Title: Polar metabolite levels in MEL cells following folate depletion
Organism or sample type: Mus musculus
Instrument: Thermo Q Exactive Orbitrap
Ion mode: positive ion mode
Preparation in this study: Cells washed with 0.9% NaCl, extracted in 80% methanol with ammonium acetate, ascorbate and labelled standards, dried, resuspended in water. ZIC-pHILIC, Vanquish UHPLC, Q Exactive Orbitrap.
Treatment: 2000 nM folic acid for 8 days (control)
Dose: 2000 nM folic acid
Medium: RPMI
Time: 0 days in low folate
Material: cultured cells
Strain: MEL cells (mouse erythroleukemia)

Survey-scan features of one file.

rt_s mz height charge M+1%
533 258.136 1.4e6 - -
533 102.055 1.4e6 - -
533 497.059 1.3e6 - -
533 118.079 1.3e6 - -
533 501.053 1.1e6 - -
533 110.071 1.1e6 - -
533 203.053 1.1e6 - -
533 391.053 1.0e6 - -
535 342.044 1.3e6 - -
536 258.110 1.9e9 1 9
536 165.088 1.9e7 - -
536 441.162 7.0e6 1 24
536 104.107 5.9e6 - -
536 125.000 4.7e6 - -
536 184.073 4.1e6 - -
536 251.124 1.6e6 - -
536 499.056 1.4e6 - -
536 277.084 1.0e6 - -
536 86.096 9.2e5 - -
537 440.060 4.3e6 1 17
537 261.166 9.8e5 - -
538 262.102 1.6e7 2 16
538 336.087 1.2e7 1 16
538 258.124 9.1e6 - -
538 258.121 8.0e6 - -
538 259.107 5.7e6 - -
538 446.159 5.6e6 1 14
538 296.065 3.8e6 1 10
538 261.604 3.8e6 - -
538 146.165 3.6e6 - -
538 523.198 3.5e6 1 19
538 257.997 2.6e6 - -
538 258.223 1.8e6 - -
538 305.083 1.7e6 2 26
538 258.132 1.6e6 - -
538 304.586 1.4e6 - -
538 132.076 1.3e6 - -
538 344.072 1.3e6 - -
538 71.073 8.7e5 - -
539 515.212 1.4e7 1 21
539 537.195 5.5e6 1 22
539 258.128 3.4e6 - -
539 397.153 3.1e6 1 12
539 458.122 1.3e6 1 23
539 445.162 1.0e6 - -
539 396.157 8.7e5 - -
540 362.083 3.0e7 1 9
540 284.106 1.8e7 1 6
540 280.091 1.6e7 1 8
540 361.087 7.6e6 - -
540 283.109 3.9e6 - -
540 666.131 1.1e6 - -
540 258.080 1.1e6 - -
541 258.001 1.7e6 - -
542 132.065 1.4e8 1 5
542 90.055 3.0e7 1 4
542 118.086 4.8e6 - -
542 86.060 4.6e6 - -
542 114.055 3.1e6 - -
545 94.062 1.5e6 - -
545 258.221 9.4e5 - -
547 129.066 1.3e7 1 4
547 217.129 4.7e6 1 10
547 74.096 2.0e6 - -
552 348.070 1.2e7 1 10
552 146.092 4.5e6 - -
552 237.108 1.1e6 1 9
553 329.145 4.8e6 1 15
554 147.076 1.2e8 - -
556 664.116 4.7e7 1 24
556 146.092 7.3e6 1 4
556 123.055 6.6e6 1 6
556 332.561 4.7e6 2 25
556 131.053 3.3e6 - -
556 686.097 1.8e6 1 25
556 73.790 1.7e6 - -
556 73.789 1.1e6 - -
558 104.107 5.2e6 1 7
558 147.084 1.8e6 - -
561 169.058 3.2e6 1 8
561 101.071 2.2e6 - -
561 220.081 1.3e6 - -
563 147.076 4.5e8 1 6
563 130.050 1.6e8 1 4
563 84.044 1.1e7 1 4
563 148.073 3.4e6 - -
565 147.081 2.1e6 - -
565 144.982 1.3e6 - -
565 130.054 1.0e6 - -
565 130.045 9.4e5 - -
565 147.124 9.0e5 - -
567 129.018 2.2e6 - -
567 147.071 1.9e6 - -
567 377.087 9.3e5 - -
569 420.107 4.6e6 1 15
569 473.119 3.7e6 1 11
570 567.050 2.7e6 1 20
570 361.182 9.9e5 1 10
570 382.042 9.2e5 - -
572 133.061 1.6e8 1 4
572 177.039 7.1e7 1 7
572 116.034 1.3e7 1 4
572 87.055 1.0e7 1 3
572 155.043 4.5e6 - -
572 251.069 2.8e6 - -
572 493.110 2.6e6 1 23
572 95.013 1.8e6 - -
572 74.024 1.5e6 - -
572 134.058 1.2e6 - -
572 159.029 1.1e6 - -
572 88.039 9.6e5 - -
574 141.018 1.3e7 1 8
574 194.066 9.5e6 1 7
574 90.055 5.5e6 1 4
574 133.055 1.2e6 - -
574 133.066 1.1e6 - -
574 190.071 9.3e5 - -
575 360.060 9.7e5 - -
577 199.021 3.0e7 1 6
577 361.057 3.9e6 1 15
577 375.053 3.8e6 1 15
577 129.018 3.5e6 - -
577 378.083 3.4e6 - -
577 383.038 3.2e6 1 14
577 372.044 3.0e6 2 28
577 214.995 1.6e6 - -
579 284.028 1.8e6 2 24
579 76.022 1.7e6 - -
579 104.070 1.6e6 - -
581 308.091 6.4e8 1 12
581 311.094 1.6e7 1 7
581 179.048 3.4e6 - -
581 391.018 2.2e6 - -
581 233.059 1.4e6 - -
581 375.040 1.0e6 - -
582 399.144 2.1e7 - -
582 298.096 2.7e6 - -
583 330.072 6.2e6 1 9
583 84.044 5.6e6 - -
583 308.076 3.3e6 - -
583 615.174 2.4e6 - -
583 252.071 1.4e6 - -
583 401.138 1.1e6 1 19
583 346.046 1.1e6 - -
586 102.055 4.2e6 - -
586 400.148 3.7e6 - -
586 252.107 2.4e6 1 11
586 106.050 8.8e5 - -
587 513.139 2.0e6 1 17
588 491.157 8.5e6 1 15
588 216.063 4.4e6 - -
588 76.039 3.1e6 - -
588 148.065 2.3e6 - -
588 110.057 8.8e5 - -
590 206.055 8.2e6 - -
590 184.084 4.4e6 - -
590 184.005 3.1e6 - -
590 125.000 3.1e6 - -
590 184.157 1.7e6 - -
590 184.089 1.2e6 - -
590 184.056 1.2e6 - -
590 148.011 1.1e6 - -
590 86.096 9.2e5 - -
590 184.092 8.7e5 - -
592 184.073 1.6e9 1 5
592 367.139 9.7e7 1 11
592 185.070 4.9e6 - -
592 148.054 3.9e6 - -
592 148.067 3.7e6 - -
592 550.205 1.2e6 - -
592 353.108 1.1e6 1 5
592 427.105 1.1e6 1 9
592 368.090 9.5e5 - -
595 148.060 5.7e8 1 5
595 130.050 6.0e7 1 5
595 84.044 1.2e7 1 5
595 184.081 9.0e6 - -
595 184.140 3.0e6 - -
595 154.074 2.9e6 - -
595 149.058 2.1e6 - -
595 98.984 1.5e6 - -
595 222.029 1.3e6 - -
595 183.991 1.2e6 - -
597 262.050 1.5e7 - -
597 389.121 1.6e6 1 14
597 446.068 1.0e6 - -
604 134.045 1.2e7 1 5
604 74.096 1.9e6 - -
604 139.055 1.6e6 - -
604 88.039 1.1e6 - -
604 116.034 1.1e6 - -
607 428.036 1.1e7 1 11
608 118.086 4.6e6 1 6
610 489.114 2.5e6 1 13
612 339.069 6.6e6 1 9
612 348.070 1.2e6 1 13
613 144.982 1.2e6 - -
615 118.086 4.4e6 - -
617 608.089 1.7e7 1 18
617 245.113 9.7e6 1 10
617 204.087 5.7e6 1 8
617 615.154 1.7e6 1 23
617 630.070 1.5e6 1 22
617 296.064 1.2e6 1 10
617 324.059 1.1e6 1 10
617 138.055 1.1e6 - -
617 625.115 9.5e5 1 14
626 260.053 2.8e6 1 7
631 231.097 5.8e6 1 11
636 349.054 1.2e6 1 11
636 249.045 1.1e6 - -
638 146.165 1.5e6 1 7
640 144.982 1.4e6 - -
647 243.026 2.1e6 1 7
651 335.073 2.7e6 1 10
656 273.036 5.7e6 1 8
656 261.037 1.0e6 1 5
661 508.003 1.0e8 1 12
661 529.970 8.2e6 1 24
661 545.949 4.8e6 1 11
661 570.998 4.4e6 1 26
661 586.976 2.5e6 1 16
661 97.991 1.2e6 - -
661 546.999 9.7e5 1 23
662 428.036 5.3e6 1 11
662 348.070 2.6e6 1 12
663 212.095 1.4e7 1 7
663 136.062 2.5e6 1 5
663 338.341 9.0e5 1 22
668 287.063 2.4e6 1 7
671 422.035 2.8e6 1 11
672 405.009 4.3e6 1 10
672 584.088 3.2e6 1 17
677 291.129 6.1e6 1 9
677 744.082 1.5e6 1 26
679 191.066 1.6e6 1 7
682 118.086 4.5e6 - -
682 123.055 2.3e6 1 7
685 261.037 1.7e6 1 7
685 278.063 1.4e6 1 6
686 427.095 2.6e6 1 14
686 225.016 1.6e6 1 6
686 431.102 1.1e6 1 13
686 243.026 1.1e6 1 7
687 362.119 1.6e6 1 14
689 375.114 2.5e6 1 14
691 242.641 2.6e6 2 21
691 144.982 1.5e6 - -
691 187.000 1.1e6 - -
696 203.150 4.1e6 1 8
704 467.996 1.7e6 1 10
712 344.108 1.4e6 1 14
712 146.165 1.1e6 1 8
714 613.158 8.4e6 1 25
714 616.162 1.4e6 1 21
717 307.083 1.5e6 2 23
718 277.103 9.3e5 1 11
728 502.002 9.4e6 1 10
728 484.975 8.4e6 1 10
728 249.071 1.3e6 1 8
728 444.031 1.1e6 1 10
728 506.945 1.0e6 1 24
728 263.087 9.2e5 1 10
733 322.992 6.6e6 1 7
733 341.003 5.9e6 1 7
738 238.092 9.7e5 1 9
740 215.016 9.7e5 1 7
743 483.991 7.3e6 1 10
745 189.160 2.7e6 1 9
759 144.982 1.5e6 - -
759 116.071 1.0e6 1 6
763 161.128 1.3e6 - -
768 146.165 1.5e6 - -
773 161.128 3.2e6 1 7
779 306.075 2.2e6 1 11
784 523.998 7.3e6 1 12
796 455.081 1.1e6 1 14
805 714.725 1.0e6 - -
809 144.982 1.1e6 - -
817 74.096 5.0e6 - -
817 144.982 1.4e6 - -
820 74.096 4.3e6 - -
823 246.181 1.3e6 1 11
824 155.127 3.7e6 - -
824 147.113 1.3e6 1 7
824 137.103 8.7e5 - -
827 74.096 4.6e6 - -
828 155.127 3.3e6 - -
837 74.096 4.9e6 - -
857 74.096 6.3e6 1 5
860 175.119 1.3e8 1 7
860 349.230 1.4e6 - -
860 197.101 1.3e6 - -
861 130.097 2.5e6 - -
861 127.098 1.9e6 1 6
864 185.127 1.0e7 - -
864 176.116 1.8e6 - -
876 139.123 1.5e6 1 10
885 74.096 4.9e6 - -
891 152.047 8.9e5 - -
898 74.096 4.6e6 - -
907 74.096 4.8e6 - -
909 175.119 5.3e6 - -
916 74.096 5.6e6 - -
928 74.096 5.6e6 - -
931 118.086 4.0e6 - -
933 74.096 5.0e6 - -
945 74.096 4.7e6 - -
948 74.096 4.2e6 - -
951 74.096 4.9e6 - -
961 74.096 4.1e6 - -
975 74.096 4.5e6 - -
981 74.096 4.7e6 - -
986 74.097 4.2e6 - -
990 74.096 4.5e6 - -
998 74.096 4.5e6 - -
1001 74.096 4.4e6 - -
1004 74.096 4.0e6 - -
1007 74.096 4.5e6 - -
1013 74.096 4.6e6 - -
1016 158.165 1.2e6 - -
1026 74.096 4.5e6 - -
1035 74.096 4.1e6 - -
1040 74.096 4.2e6 - -
1040 152.047 8.8e5 - -
1052 74.096 4.6e6 - -
1055 74.096 4.1e6 - -
1058 74.096 4.0e6 - -
1064 74.096 4.2e6 - -
1108 74.096 4.0e6 - -
1111 74.096 4.2e6 - -
1111 128.953 1.0e6 - -
1129 168.946 2.2e7 - -
1133 128.948 1.3e6 - -
1133 130.958 1.2e6 - -
1136 74.096 3.7e6 - -
1139 128.948 1.6e6 - -
1141 612.837 2.4e6 - -
1141 528.855 1.3e6 - -
1141 234.908 8.9e5 - -
1143 252.928 7.2e6 1 3
1143 906.775 2.7e6 1 15
1143 800.811 2.4e6 - -
1143 696.819 2.2e6 - -
1143 128.948 1.8e6 - -
1143 590.855 1.2e6 - -
1143 968.775 1.0e6 - -
1144 486.864 9.2e6 - -
1144 592.828 6.5e6 - -
1144 632.846 5.6e6 - -
1144 822.793 3.4e6 - -
1144 235.921 2.8e6 - -
1144 853.792 1.7e6 - -
1144 833.784 1.6e6 - -
1144 694.846 1.4e6 - -
1144 842.801 1.1e6 - -
1145 402.882 1.6e7 - -
1146 424.864 1.6e7 - -
1146 552.810 1.5e7 - -
1146 530.828 7.8e6 1 6
1146 654.828 7.1e6 - -
1146 380.899 6.3e6 1 6
1146 358.892 3.1e6 - -
1146 760.792 2.7e6 - -
1146 727.820 2.7e6 1 14
1146 685.828 2.7e6 1 14
1146 643.837 2.5e6 1 15
1146 764.737 2.4e6 - -
1146 601.846 2.1e6 - -
1146 674.837 2.1e6 - -
1146 275.913 2.0e6 - -
1146 864.783 1.8e6 - -
1146 687.801 1.1e6 - -
1146 466.856 1.1e6 - -
1146 771.783 1.0e6 - -
1146 583.810 9.2e5 - -
1146 948.765 8.7e5 - -
1147 128.953 2.7e8 - -
1147 234.917 1.1e8 - -
1147 168.946 5.2e7 1 2
1147 446.845 2.8e7 1 5
1147 636.792 6.6e6 - -
1147 614.809 6.4e6 1 9
1147 208.938 6.0e6 - -
1147 658.773 5.8e6 1 9
1147 592.802 4.4e6 1 7
1147 720.774 3.5e6 1 9
1147 782.774 3.1e6 - -
1147 665.820 2.3e6 - -
1147 541.819 2.2e6 1 10
1147 826.738 2.1e6 - -
1147 634.819 1.9e6 - -
1147 539.846 1.6e6 - -
1147 561.828 1.3e6 - -
1147 656.801 1.2e6 - -
1147 466.841 1.1e6 - -
1147 897.756 9.6e5 - -
1147 886.765 9.2e5 - -
1147 866.759 8.9e5 - -
1147 950.738 8.7e5 - -
